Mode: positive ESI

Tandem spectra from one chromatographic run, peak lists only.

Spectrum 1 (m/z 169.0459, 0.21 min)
strong (>30%): 146.030 128.020
medium (5-30%): 164.040 152.071 148.028 147.031 147.025 136.046 130.017 129.020 119.030 118.035 110.009 100.024
weak (<5%): 137.041 119.036 109.076 109.065 105.003 86.993 82.014 81.070

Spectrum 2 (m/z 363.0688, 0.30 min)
strong (>30%): 363.069
medium (5-30%): 346.150 231.084 220.119 218.103 168.066 156.063 152.057 130.087 127.039 118.087 117.143 91.888 84.081 70.065

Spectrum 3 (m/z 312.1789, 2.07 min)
strong (>30%): 312.179
medium (5-30%): 297.156 296.090 294.168 293.165 270.254 248.901 173.097 160.891 115.093 103.039 87.044 86.096 84.081 73.938 72.081

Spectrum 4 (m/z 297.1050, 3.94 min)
strong (>30%): 297.105
medium (5-30%): 291.138 193.050 133.065 121.101 107.049 91.889 87.044 83.086 81.070 72.045 69.070 67.055
weak (<5%): 250.938 245.261 232.928 173.133 120.872 95.085 51.901

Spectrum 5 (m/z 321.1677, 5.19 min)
strong (>30%): 321.167
medium (5-30%): 244.956 194.080 159.039 152.135 134.967 107.967 99.044 91.888 85.083 69.070 64.061 57.070 50.924

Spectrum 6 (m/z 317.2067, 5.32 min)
strong (>30%): 317.207
medium (5-30%): 252.805 213.081 136.938 113.060 109.102 99.044 97.065 95.086 93.070 90.977 84.014 81.070 71.056
weak (<5%): 54.018

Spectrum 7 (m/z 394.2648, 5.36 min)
strong (>30%): 394.264
medium (5-30%): 375.050 344.050 239.149 176.042 172.016 155.137 151.859 149.024 133.086 128.938 120.126 113.073 91.888 89.060 74.097 71.086 66.918 59.050

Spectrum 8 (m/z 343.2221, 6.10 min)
strong (>30%): 343.222
weak (<5%): 264.945 163.075 130.004 102.023 95.086 91.889 90.977 89.060 83.875 81.070 69.070 55.055
